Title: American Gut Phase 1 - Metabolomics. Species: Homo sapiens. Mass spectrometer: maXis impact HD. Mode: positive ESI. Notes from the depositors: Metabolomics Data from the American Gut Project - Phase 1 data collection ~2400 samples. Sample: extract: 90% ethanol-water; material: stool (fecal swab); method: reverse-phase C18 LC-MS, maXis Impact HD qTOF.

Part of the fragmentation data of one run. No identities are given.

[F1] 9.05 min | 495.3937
80.9728 (0.02)
87.0411 (0.04)
98.9831 (1.00)
99.1122 (0.02)
116.9933 (0.11)
127.1483 (0.02)
155.0100 (0.03)
229.0425 (0.02)
236.2366 (0.04)
267.1714 (0.22)
268.1750 (0.04)
303.2744 (0.02)
429.3521 (0.02)
435.3086 (0.02)
435.3595 (0.14)
436.3609 (0.05)
437.3725 (0.03)
453.3340 (0.03)
493.5341 (0.02)

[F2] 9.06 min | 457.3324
153.0002 (0.65)
163.0529 (0.40)
165.0677 (0.62)
172.0196 (0.57)
223.1144 (0.40)
289.1541 (1.00)
326.7856 (0.70)
416.2269 (0.45)
419.0306 (0.57)
435.3522 (0.53)
454.3332 (0.65)
455.3030 (0.50)
455.3681 (0.57)
455.4440 (0.78)

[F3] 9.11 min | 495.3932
87.0473 (0.04)
95.0806 (0.03)
98.9825 (1.00)
116.9972 (0.04)
162.9861 (0.03)
187.0413 (0.04)
243.2857 (0.04)
267.1725 (0.17)
268.1858 (0.07)
285.1819 (0.05)
289.1587 (0.04)
313.1392 (0.04)
317.1714 (0.04)
435.3647 (0.28)
436.2728 (0.05)
436.3464 (0.03)
436.3770 (0.05)
453.3933 (0.04)
457.3404 (0.06)
477.3588 (0.05)
493.2298 (0.05)
493.5407 (0.03)

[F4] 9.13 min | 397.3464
95.0813 (0.09)
107.0815 (0.07)
109.0627 (0.08)
121.1042 (0.07)
123.1135 (0.06)
124.0852 (0.08)
137.1296 (0.07)
147.1149 (0.09)
157.1154 (0.06)
193.1928 (0.07)
215.1846 (0.09)
228.2030 (0.10)
231.1665 (0.08)
239.1787 (0.07)
271.0997 (0.07)
278.2432 (0.07)
299.1660 (0.08)
341.1942 (0.09)
380.3010 (0.07)
394.3388 (0.09)
395.3349 (0.09)
397.3494 (1.00)

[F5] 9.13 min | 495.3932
85.0981 (0.03)
87.0432 (0.04)
98.9827 (1.00)
116.9934 (0.03)
147.1073 (0.02)
155.0068 (0.02)
200.1438 (0.02)
257.2335 (0.02)
267.1329 (0.02)
267.1712 (0.28)
268.1609 (0.02)
268.1860 (0.05)
380.2349 (0.02)
435.3642 (0.28)
436.3659 (0.03)
453.3305 (0.03)
454.3388 (0.02)
457.3369 (0.06)
459.4391 (0.02)

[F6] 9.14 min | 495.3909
80.9723 (0.04)
83.0867 (0.04)
89.0585 (0.03)
98.9824 (1.00)
99.9826 (0.04)
100.9877 (0.07)
116.9915 (0.07)
138.1371 (0.04)
154.9927 (0.03)
155.0116 (0.04)
203.1350 (0.03)
223.1174 (0.05)
244.1108 (0.03)
267.1711 (0.14)
268.1728 (0.05)
283.2730 (0.05)
296.8157 (0.04)
343.2360 (0.05)
435.3647 (0.22)
436.3602 (0.14)
453.3308 (0.04)
457.3458 (0.07)

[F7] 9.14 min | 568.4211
99.0836 (0.02)
117.0902 (0.07)
146.1131 (0.02)
175.1330 (0.03)
185.1544 (0.03)
198.0187 (0.02)
241.0046 (0.03)
245.7400 (0.02)
280.2737 (0.02)
281.2925 (0.14)
282.2775 (0.97)
283.2810 (0.24)
299.3042 (0.22)
300.3053 (0.06)
309.3261 (0.16)
310.3113 (1.00)
311.3137 (0.23)
327.3375 (0.23)
328.3384 (0.04)
565.4972 (0.06)
565.5697 (0.81)
566.5688 (0.45)

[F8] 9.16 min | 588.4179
81.0308 (0.50)
123.1147 (0.55)
152.0757 (0.31)
177.0531 (0.58)
190.0495 (0.46)
199.1686 (0.31)
227.1982 (0.42)
233.0548 (0.35)
247.8271 (0.38)
253.2068 (0.53)
267.1780 (0.32)
273.2132 (0.35)
279.1892 (0.40)
334.2395 (1.00)
335.2259 (0.35)
352.2503 (0.77)
389.2493 (0.53)
415.2890 (0.31)
485.3337 (0.37)
572.4818 (0.44)
586.3798 (0.53)
588.4207 (0.34)

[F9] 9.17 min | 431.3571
85.1008 (0.10)
98.9829 (1.00)
116.9921 (0.04)
123.0441 (0.03)
149.0953 (0.05)
151.0731 (0.04)
165.0911 (0.13)
167.0658 (0.12)
176.1462 (0.03)
177.0919 (0.05)
179.1097 (0.07)
193.0818 (0.07)
198.0875 (0.03)
207.1065 (0.05)
221.1203 (0.04)
249.1460 (0.03)
295.1804 (0.03)
395.3292 (0.03)
414.2961 (0.04)
415.2482 (0.06)
429.2803 (0.04)
429.3713 (0.09)

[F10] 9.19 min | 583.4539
99.0797 (0.11)
117.0887 (0.28)
133.1045 (0.09)
147.0489 (0.08)
157.1272 (0.09)
159.0743 (0.08)
215.1483 (0.11)
226.1421 (0.08)
244.1606 (0.10)
263.2399 (0.16)
265.2547 (0.14)
271.2040 (0.08)
283.2596 (0.36)
310.2830 (0.09)
476.3391 (0.09)
488.3225 (0.08)
564.5308 (0.09)
580.3763 (0.13)
580.5152 (0.08)
581.4359 (0.18)
581.5536 (0.09)
583.4515 (1.00)

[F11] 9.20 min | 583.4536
117.0891 (0.05)
186.1227 (0.04)
199.1708 (0.04)
233.1758 (0.02)
255.1527 (0.02)
263.2381 (0.05)
281.2460 (0.04)
282.2775 (0.02)
284.2757 (0.03)
293.2013 (0.03)
313.6956 (0.02)
331.2018 (0.04)
384.3886 (0.03)
417.2487 (0.02)
429.7713 (0.02)
564.5875 (0.02)
565.5405 (0.03)
580.5316 (0.03)
581.2957 (0.03)
581.3397 (0.02)
581.4380 (1.00)
583.4531 (0.44)

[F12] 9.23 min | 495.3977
87.0427 (0.06)
98.9828 (1.00)
99.0426 (0.03)
116.9959 (0.05)
137.0098 (0.04)
155.0062 (0.07)
175.1315 (0.04)
187.0369 (0.10)
205.0551 (0.03)
257.2151 (0.03)
267.1730 (0.23)
435.3573 (0.21)
436.3680 (0.08)
453.3323 (0.15)
454.3322 (0.03)
455.3344 (0.04)
457.3522 (0.03)
480.4707 (0.03)
492.5549 (0.05)
493.2242 (0.03)
493.5545 (0.04)
495.3956 (0.10)

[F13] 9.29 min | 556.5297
87.0410 (0.02)
89.0580 (0.03)
90.9719 (0.03)
98.9836 (0.02)
124.0863 (0.12)
170.1164 (0.03)
203.1255 (0.03)
240.2657 (0.02)
252.2674 (0.18)
270.2795 (0.28)
271.2781 (0.05)
312.2899 (0.02)
520.5081 (0.13)
521.5068 (0.04)
536.4927 (0.02)
537.5062 (0.03)
538.5206 (0.49)
539.5254 (0.23)
540.5211 (0.05)
553.8326 (0.02)
554.4218 (0.05)
556.5321 (1.00)

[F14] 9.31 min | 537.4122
97.1023 (0.09)
139.1458 (0.07)
160.0725 (0.06)
198.9131 (0.12)
200.1290 (0.09)
213.9429 (0.06)
254.2407 (0.12)
256.2645 (0.07)
268.2597 (0.06)
273.0468 (0.06)
280.2610 (0.06)
281.2853 (0.06)
282.2800 (0.66)
283.2835 (0.12)
299.3117 (0.23)
480.3262 (0.07)
504.4834 (0.07)
521.2089 (0.06)
533.8970 (0.06)
534.4184 (0.06)
535.3571 (0.11)
537.4139 (1.00)

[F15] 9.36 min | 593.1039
81.0305 (0.18)
117.0889 (0.35)
186.1214 (0.30)
224.2402 (0.26)
233.1497 (0.24)
233.1693 (0.33)
236.2352 (1.00)
237.2371 (0.17)
244.1837 (0.17)
254.2472 (0.20)
264.2700 (0.58)
282.2741 (0.22)
291.2159 (0.21)
310.3065 (0.41)
334.2375 (0.26)
352.2412 (0.21)
366.2720 (0.15)
558.5596 (0.16)
576.5699 (0.74)
577.5681 (0.51)
590.3708 (0.15)
591.4743 (0.27)

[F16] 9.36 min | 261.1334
148.0859 (1.00)
162.0972 (0.61)
176.0517 (0.57)
201.1665 (0.82)
231.0049 (0.71)

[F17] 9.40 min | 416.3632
83.0852 (0.03)
123.0822 (0.08)
131.0884 (0.03)
148.9436 (0.03)
150.0670 (0.05)
151.0738 (0.80)
152.0822 (0.13)
159.1225 (0.04)
162.0687 (0.04)
172.0952 (0.03)
177.0921 (0.06)
191.1067 (0.12)
205.1191 (0.08)
207.1250 (0.03)
252.1579 (0.03)
256.2394 (0.03)
266.1685 (0.03)
339.2751 (0.03)
341.2932 (0.04)
373.2972 (0.03)
414.2988 (0.05)
416.3647 (1.00)

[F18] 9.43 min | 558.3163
82.0756 (0.05)
87.0426 (0.05)
98.9823 (0.06)
124.0858 (0.33)
125.0702 (0.07)
151.0714 (0.06)
219.2092 (0.09)
252.2656 (0.06)
254.2496 (0.09)
255.2441 (0.05)
266.2843 (0.12)
270.2798 (0.09)
272.2620 (0.07)
284.2932 (0.37)
285.2932 (0.12)
326.2994 (0.05)
415.3506 (0.05)
520.5168 (0.19)
538.5184 (0.81)
539.5279 (0.15)
556.4011 (0.14)
556.5295 (1.00)

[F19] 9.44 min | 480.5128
93.0532 (0.06)
98.9838 (0.23)
100.9909 (0.07)
207.1055 (0.06)
217.0076 (0.06)
223.0904 (0.04)
228.2289 (0.08)
238.1783 (0.05)
238.9849 (0.06)
256.2573 (0.12)
267.2097 (0.04)
284.2796 (0.03)
311.1353 (0.10)
383.0717 (0.03)
421.1852 (0.04)
436.3759 (0.05)
437.9688 (0.05)
462.3863 (0.06)
465.3806 (0.06)
478.0762 (0.05)
478.5558 (0.06)
480.5161 (1.00)

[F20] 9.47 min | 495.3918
98.9822 (1.00)
103.0404 (0.03)
116.9928 (0.04)
133.0846 (0.05)
145.0916 (0.05)
161.1328 (0.04)
203.1366 (0.03)
211.2046 (0.04)
247.0497 (0.03)
267.1711 (0.22)
274.8104 (0.03)
295.1523 (0.03)
327.1457 (0.04)
377.2182 (0.03)
389.2391 (0.04)
408.7919 (0.03)
423.8622 (0.03)
435.3636 (0.23)
436.3597 (0.09)
451.3511 (0.03)
453.3443 (0.05)
478.5108 (0.03)

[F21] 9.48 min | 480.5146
98.9837 (0.23)
116.9927 (0.02)
124.9343 (0.05)
133.0879 (0.05)
199.1311 (0.03)
212.2355 (0.02)
228.2326 (0.10)
230.2295 (0.03)
256.2580 (0.04)
257.2672 (0.02)
280.2949 (0.03)
283.1808 (0.03)
311.1458 (0.02)
311.2925 (0.03)
313.1409 (0.03)
325.3315 (0.02)
359.2730 (0.02)
377.2914 (0.02)
411.3179 (0.03)
423.2105 (0.02)
438.2426 (0.02)
480.5148 (1.00)

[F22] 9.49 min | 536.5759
101.0699 (0.09)
122.0681 (0.05)
133.1015 (0.10)
136.1158 (0.05)
166.0848 (0.06)
228.1822 (0.05)
250.9700 (0.05)
254.2549 (0.05)
261.1832 (0.06)
274.0777 (0.08)
280.2671 (0.05)
282.2776 (0.62)
283.2836 (0.16)
284.2960 (0.10)
285.2982 (0.11)
287.8372 (0.05)
299.3022 (0.06)
354.1556 (0.07)
400.3494 (0.05)
403.3908 (0.05)
518.4908 (0.08)
536.5833 (1.00)

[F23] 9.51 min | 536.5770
96.9209 (0.08)
101.0700 (0.29)
145.1019 (0.05)
177.1173 (0.06)
252.2034 (0.05)
252.9574 (0.05)
264.2650 (0.08)
281.2994 (0.05)
282.2770 (0.15)
283.2693 (0.10)
284.2913 (0.19)
300.3032 (0.07)
310.3104 (0.05)
311.3090 (0.07)
363.3227 (0.06)
371.0954 (0.05)
469.8009 (0.05)
477.2631 (0.05)
488.4482 (0.06)
524.3439 (0.06)
534.5676 (0.08)
536.5790 (1.00)

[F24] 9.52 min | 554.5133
87.0428 (0.18)
124.0891 (0.28)
237.2196 (0.15)
252.2646 (0.26)
254.2843 (0.28)
261.1737 (0.17)
264.2681 (0.77)
265.2600 (0.15)
268.2564 (0.18)
270.2700 (0.19)
282.2762 (0.62)
285.0170 (0.18)
286.2699 (0.21)
287.1852 (0.15)
435.3642 (0.24)
518.4936 (0.25)
536.5120 (1.00)
537.5106 (0.33)
538.5089 (0.16)
539.5195 (0.18)
551.5184 (0.14)
554.5174 (0.89)

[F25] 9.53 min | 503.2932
135.0784 (0.50)
156.0177 (0.52)
175.1352 (0.78)
191.0925 (0.48)
195.0033 (0.40)
265.1706 (0.64)
399.2425 (0.46)
400.2405 (0.44)
410.2055 (0.50)
424.1234 (0.44)
455.3113 (0.32)
457.2695 (0.44)
468.3729 (0.42)
485.3431 (0.40)
488.4958 (0.60)
501.3035 (0.84)
501.3403 (1.00)
501.4755 (0.32)

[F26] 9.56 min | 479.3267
98.8602 (0.05)
98.9823 (1.00)
109.0985 (0.03)
127.1521 (0.06)
173.0135 (0.04)
175.1506 (0.04)
203.1246 (0.03)
228.2268 (0.05)
267.1685 (0.14)
268.1468 (0.03)
269.1779 (0.04)
271.0561 (0.04)
277.8073 (0.05)
330.7950 (0.04)
435.3562 (0.13)
436.3601 (0.05)
476.2362 (0.04)
476.3195 (0.03)
476.3988 (0.05)
477.2925 (0.04)
477.4079 (0.06)
477.5096 (0.04)

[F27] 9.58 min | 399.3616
81.0672 (0.08)
85.1017 (0.05)
97.0633 (0.19)
109.0639 (0.15)
159.1180 (0.05)
177.1250 (0.06)
185.1150 (0.05)
187.1519 (0.05)
217.1542 (0.04)
217.1897 (0.05)
234.7443 (0.06)
238.2172 (0.07)
241.2018 (0.04)
245.1921 (0.05)
270.2307 (0.06)
275.0877 (0.05)
353.2250 (0.08)
355.1951 (0.05)
356.1709 (0.04)
381.3600 (0.10)
397.2536 (0.07)
399.3627 (1.00)

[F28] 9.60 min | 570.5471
83.0841 (0.13)
227.2034 (0.09)
228.1961 (0.09)
233.2191 (0.09)
251.1789 (0.08)
266.2796 (0.11)
267.2906 (0.10)
282.2778 (0.28)
284.2957 (0.43)
285.2966 (0.14)
302.3139 (0.09)
328.2741 (0.08)
401.1686 (0.08)
516.5197 (0.17)
534.5256 (0.22)
535.5200 (0.14)
550.5094 (0.12)
552.4324 (0.09)
552.5361 (0.60)
553.5321 (0.34)
568.4083 (0.09)
570.5473 (1.00)

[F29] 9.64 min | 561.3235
81.0296 (0.07)
85.1009 (0.05)
87.0416 (0.08)
98.9809 (0.06)
124.0874 (0.49)
125.0803 (0.11)
149.1300 (0.06)
184.0636 (0.06)
228.1294 (0.06)
249.2214 (0.07)
265.2829 (0.06)
282.2779 (0.13)
284.2985 (0.06)
309.3202 (0.06)
310.3072 (0.21)
427.8906 (0.06)
429.3256 (0.08)
515.3068 (0.11)
540.3421 (0.06)
559.3842 (1.00)
559.5221 (0.22)
561.3271 (0.78)

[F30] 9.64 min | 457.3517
85.0994 (0.15)
87.0446 (0.13)
121.1005 (0.13)
151.1143 (0.30)
200.2009 (0.16)
202.9582 (0.15)
239.0868 (0.26)
311.1996 (0.14)
339.2697 (0.13)
394.4102 (0.12)
399.3549 (0.18)
416.3830 (1.00)
417.3924 (0.33)
439.1012 (0.23)
454.3445 (0.14)
454.4368 (0.15)
455.1993 (0.15)
455.3448 (0.19)
455.3823 (0.20)

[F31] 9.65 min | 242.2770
83.0480 (1.00)
85.0979 (0.69)
121.1000 (0.86)
165.0933 (0.49)
197.0639 (0.80)
223.2090 (0.54)
226.2189 (0.57)

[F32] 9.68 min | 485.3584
87.0557 (0.08)
99.1177 (0.06)
104.9888 (0.15)
168.1783 (0.07)
191.1008 (0.05)
207.1216 (0.05)
225.0456 (0.05)
226.8609 (0.08)
227.1976 (0.08)
241.9017 (0.04)
243.2147 (0.06)
251.2284 (0.10)
284.2939 (0.06)
355.1563 (0.07)
482.2666 (0.09)
482.4247 (0.06)
483.2755 (0.07)
483.3688 (0.12)
485.3566 (1.00)

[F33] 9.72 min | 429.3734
121.1007 (0.05)
137.0884 (0.05)
139.1433 (0.04)
149.0915 (0.12)
161.0504 (0.04)
162.0592 (0.04)
163.1126 (0.04)
164.0806 (0.04)
165.0911 (0.75)
177.0925 (0.12)
191.1051 (0.04)
203.1051 (0.04)
205.1218 (0.16)
219.2065 (0.04)
233.1581 (0.08)
272.7668 (0.07)
275.1942 (0.07)
291.2448 (0.04)
410.3861 (0.05)
427.3072 (0.50)
427.3684 (0.05)
429.3753 (1.00)

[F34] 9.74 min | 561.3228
124.0862 (0.12)
125.0758 (0.07)
126.0661 (0.11)
135.1225 (0.08)
147.0970 (0.06)
227.0466 (0.10)
255.2299 (0.16)
282.2729 (0.08)
285.3008 (0.06)
299.3146 (0.07)
310.2923 (0.09)
395.3911 (0.12)
457.2825 (0.07)
460.2536 (0.07)
494.7929 (0.10)
501.3978 (0.07)
515.3198 (0.07)
546.5266 (0.17)
558.5852 (0.09)
559.3798 (1.00)
559.5254 (0.07)
561.3239 (0.86)

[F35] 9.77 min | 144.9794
121.9657 (1.00)
131.9594 (0.26)
144.9770 (0.29)

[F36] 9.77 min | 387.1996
190.1436 (0.03)
283.1434 (0.03)
326.7569 (0.04)
327.1244 (0.03)
371.2189 (0.04)
385.1888 (0.06)
385.2546 (0.17)
385.2889 (0.11)
387.1982 (1.00)

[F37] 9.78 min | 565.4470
109.1007 (0.08)
125.0891 (0.08)
157.1212 (0.11)
169.1607 (0.09)
227.1983 (0.10)
245.2276 (0.16)
251.2463 (0.09)
282.2792 (0.42)
283.2850 (0.08)
284.2835 (0.08)
299.3108 (0.11)
310.3074 (0.26)
311.2940 (0.11)
321.2047 (0.08)
322.2318 (0.10)
325.2055 (0.09)
546.5254 (0.11)
550.5241 (0.08)
562.3297 (0.27)
563.3390 (0.17)
563.3907 (0.16)
565.4471 (1.00)

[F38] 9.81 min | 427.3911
132.0505 (0.70)
135.1216 (0.89)
142.0741 (0.89)
149.1305 (0.48)
151.1421 (0.45)
159.1173 (0.95)
165.0862 (1.00)
166.1645 (0.43)
175.1076 (0.59)
175.1482 (0.70)
177.0895 (0.57)
191.1745 (0.41)
203.1062 (0.59)
205.0793 (0.45)
205.1956 (0.70)
233.1460 (0.59)
295.1946 (0.80)
299.2534 (0.57)
360.9830 (0.57)
409.3127 (0.57)
425.3184 (0.68)

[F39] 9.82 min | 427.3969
81.0703 (0.32)
123.1153 (0.26)
163.1023 (0.19)
165.0899 (0.38)
175.1039 (0.18)
176.1548 (0.22)
177.1694 (0.44)
191.1774 (0.22)
203.1827 (0.26)
205.1990 (0.33)
211.2185 (0.19)
217.1970 (0.27)
275.2482 (0.22)
299.2753 (0.22)
319.2973 (0.26)
331.2546 (0.18)
380.0434 (0.30)
407.9407 (0.18)
410.3802 (0.17)
425.2240 (0.18)
425.3281 (0.23)
427.3935 (1.00)

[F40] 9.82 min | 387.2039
181.0529 (0.10)
283.1507 (0.06)
341.1871 (0.12)
351.2036 (0.06)
368.1985 (0.05)
385.2510 (0.22)
385.2947 (0.21)
387.1997 (1.00)

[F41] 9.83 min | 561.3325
124.0867 (0.06)
137.1308 (0.06)
175.1252 (0.09)
189.1617 (0.08)
227.2014 (0.06)
279.2288 (0.07)
282.2742 (0.20)
284.2761 (0.07)
320.2512 (0.06)
411.3067 (0.06)
446.0200 (0.12)
457.2761 (0.08)
500.3389 (0.06)
513.5761 (0.10)
515.3133 (0.15)
520.1066 (0.07)
528.5158 (0.08)
559.2521 (0.09)
559.2991 (0.08)
559.3798 (1.00)
559.4628 (0.13)
559.5158 (0.15)

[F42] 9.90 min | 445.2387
81.0681 (0.11)
121.0948 (0.08)
165.0813 (0.08)
209.0243 (0.05)
341.1859 (0.05)
378.9770 (0.07)
399.2317 (0.06)
443.3352 (0.19)
445.2407 (1.00)

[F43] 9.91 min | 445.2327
124.0423 (0.17)
145.0500 (0.21)
175.1503 (0.21)
297.1548 (0.14)
389.2570 (0.12)
393.0343 (0.21)
399.2375 (1.00)
443.3039 (0.97)

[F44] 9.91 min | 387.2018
168.0785 (0.16)
225.0988 (0.15)
284.0073 (0.11)
302.8126 (0.08)
321.2371 (0.09)
341.1878 (0.53)
366.7075 (0.09)
384.4001 (0.08)
385.2540 (1.00)

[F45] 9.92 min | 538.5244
85.1001 (0.08)
97.0969 (0.09)
236.2392 (0.09)
253.2806 (0.09)
256.2664 (0.08)
264.2685 (1.00)
265.2717 (0.16)
282.2798 (0.49)
283.2755 (0.12)
299.3109 (0.20)
309.8183 (0.11)
354.8054 (0.09)
369.1110 (0.10)
381.8058 (0.09)
507.8214 (0.13)
518.4874 (0.10)
520.5059 (0.77)
521.5232 (0.24)
522.5364 (0.10)
536.4182 (0.12)
536.5740 (0.11)
536.6091 (0.11)

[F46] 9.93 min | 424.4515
180.0353 (0.05)
195.1203 (0.06)
200.1998 (0.07)
206.1147 (0.05)
223.1189 (0.07)
229.2249 (0.03)
256.2644 (0.05)
285.2102 (0.03)
285.2884 (0.05)
363.2202 (0.04)
368.0202 (0.04)
377.3009 (0.04)
379.3010 (0.11)
383.3648 (0.04)
408.3413 (0.03)
409.2760 (0.04)
422.3491 (0.12)
422.3753 (0.12)
422.4347 (0.09)
424.4521 (1.00)

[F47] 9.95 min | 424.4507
181.0876 (0.02)
195.1129 (0.02)
195.1349 (0.03)
200.2048 (0.02)
201.0924 (0.02)
202.9562 (0.01)
227.2035 (0.02)
228.2115 (0.03)
229.8322 (0.02)
256.2694 (0.02)
290.1393 (0.02)
377.3343 (0.03)
379.3080 (0.02)
405.3111 (0.02)
422.2896 (0.02)
422.3437 (0.02)
422.3717 (0.01)
422.4340 (0.06)
424.4521 (1.00)

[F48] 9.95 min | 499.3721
87.0402 (0.18)
104.9912 (0.06)
119.0053 (0.07)
133.0190 (0.09)
145.0725 (0.08)
261.1588 (0.06)
267.1933 (0.13)
283.1783 (0.06)
283.2505 (0.11)
363.2937 (0.10)
418.9888 (0.09)
425.3113 (0.06)
425.3465 (0.10)
436.3497 (0.10)
439.3513 (0.07)
458.3292 (0.10)
459.3398 (0.06)
481.3990 (0.06)
496.5730 (0.11)
496.8125 (0.07)
497.2380 (0.12)
499.3723 (1.00)

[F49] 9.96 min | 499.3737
104.9920 (0.05)
119.0053 (0.04)
122.0944 (0.04)
123.0108 (0.04)
123.0731 (0.04)
145.0845 (0.11)
198.2237 (0.04)
203.1081 (0.07)
212.2362 (0.06)
315.2819 (0.08)
370.4486 (0.04)
399.2416 (0.05)
425.3489 (0.04)
426.3520 (0.04)
437.2180 (0.06)
439.3533 (0.06)
457.1465 (0.05)
457.2682 (0.08)
457.3461 (0.12)
481.3910 (0.05)
496.5664 (0.04)
499.3725 (1.00)

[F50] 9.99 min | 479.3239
82.9428 (0.08)
98.9809 (0.16)
116.9912 (0.06)
218.0373 (0.08)
227.1891 (0.06)
267.0037 (0.05)
267.1686 (0.11)
283.2623 (0.08)
311.0791 (0.04)
311.1322 (0.05)
311.2834 (0.06)
312.3000 (0.05)
382.2055 (0.04)
433.9781 (0.05)
441.3235 (0.05)
447.2585 (0.06)
470.5548 (0.04)
476.4147 (0.08)
476.5154 (0.04)
477.3090 (0.04)
477.3790 (0.09)
479.3248 (1.00)

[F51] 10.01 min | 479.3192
80.9690 (0.04)
81.0309 (0.02)
98.9826 (0.14)
114.9779 (0.02)
124.9366 (0.04)
227.1961 (0.02)
257.0571 (0.03)
267.0754 (0.02)
267.1758 (0.02)
293.1242 (0.02)
339.2920 (0.03)
351.1553 (0.02)
353.2118 (0.04)
411.2013 (0.04)
436.3595 (0.03)
461.2802 (0.02)
479.3242 (1.00)

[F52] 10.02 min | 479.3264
89.0575 (0.03)
95.0845 (0.04)
98.9824 (0.23)
99.0797 (0.05)
116.9920 (0.04)
124.9360 (0.13)
176.0730 (0.04)
268.1800 (0.04)
272.2554 (0.04)
310.8196 (0.04)
311.1268 (0.12)
311.6703 (0.04)
337.8231 (0.04)
420.2549 (0.03)
435.1940 (0.03)
435.3596 (0.05)
435.3893 (0.04)
460.9627 (0.03)
477.1680 (0.04)
477.2889 (0.07)
477.3747 (0.05)
479.3233 (1.00)

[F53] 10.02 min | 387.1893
89.0583 (0.09)
139.9891 (0.09)
222.9750 (0.11)
225.0428 (0.08)
225.1061 (0.10)
287.0340 (0.21)
295.1799 (0.09)
327.1838 (0.08)
340.9970 (0.18)
341.1987 (0.33)
342.1852 (0.09)
344.9577 (0.14)
385.2083 (0.09)
385.2585 (1.00)
385.2961 (0.27)

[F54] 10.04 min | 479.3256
87.0446 (0.14)
98.9830 (0.20)
106.9630 (0.06)
124.9388 (0.08)
185.0903 (0.08)
188.0825 (0.07)
190.9028 (0.06)
203.1178 (0.05)
223.0513 (0.06)
227.1948 (0.07)
267.1069 (0.07)
311.1346 (0.09)
311.3115 (0.07)
344.2268 (0.05)
351.7688 (0.06)
433.2867 (0.05)
479.3235 (1.00)

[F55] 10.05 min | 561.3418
99.0775 (0.05)
142.9352 (0.08)
252.2661 (0.05)
258.9691 (0.06)
264.0252 (0.09)
264.2662 (0.09)
282.2755 (0.05)
299.1692 (0.07)
310.3072 (0.05)
328.3494 (0.09)
399.2343 (0.05)
412.2905 (0.06)
424.5054 (0.06)
469.3185 (0.05)
470.2476 (0.05)
515.3085 (0.11)
516.3184 (0.07)
546.5229 (0.08)
558.8887 (0.05)
559.2463 (0.06)
559.3805 (1.00)
559.5163 (0.25)

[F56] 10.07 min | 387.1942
89.0554 (0.14)
177.1004 (0.16)
181.0513 (0.14)
201.0051 (0.24)
226.9447 (0.14)
237.1493 (0.16)
315.2082 (0.15)
341.1901 (0.29)
384.9983 (0.17)
385.2561 (1.00)

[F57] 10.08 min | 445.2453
80.9440 (0.03)
131.0296 (0.05)
135.1102 (0.04)
206.1142 (0.06)
217.1012 (0.06)
308.7234 (0.03)
399.0032 (0.03)
399.1618 (0.04)
399.2323 (0.14)
400.2066 (0.04)
409.1775 (0.04)
420.1539 (0.03)
443.2103 (0.04)
443.2906 (0.22)
443.3342 (0.09)
445.2409 (1.00)

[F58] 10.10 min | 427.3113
90.9754 (0.52)
119.9995 (0.33)
154.0508 (0.56)
163.1442 (0.39)
190.9007 (0.56)
281.0984 (0.48)
302.1824 (0.44)
338.1567 (0.43)
392.2117 (0.44)
422.4679 (0.52)
425.3748 (1.00)
425.4601 (0.41)

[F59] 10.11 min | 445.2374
87.0405 (0.06)
353.2315 (0.03)
379.8051 (0.03)
399.2278 (0.07)
400.1366 (0.06)
407.4997 (0.04)
419.9611 (0.04)
443.2085 (0.07)
443.3045 (0.23)
443.4601 (0.05)
445.2355 (1.00)

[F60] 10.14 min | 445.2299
83.0828 (0.18)
153.1600 (0.16)
175.0990 (0.34)
177.1295 (0.15)
223.0640 (0.14)
226.1295 (0.19)
252.3142 (0.37)
274.8314 (0.23)
288.2655 (0.19)
342.8467 (0.18)
399.1700 (0.17)
399.2356 (0.29)
443.3015 (1.00)
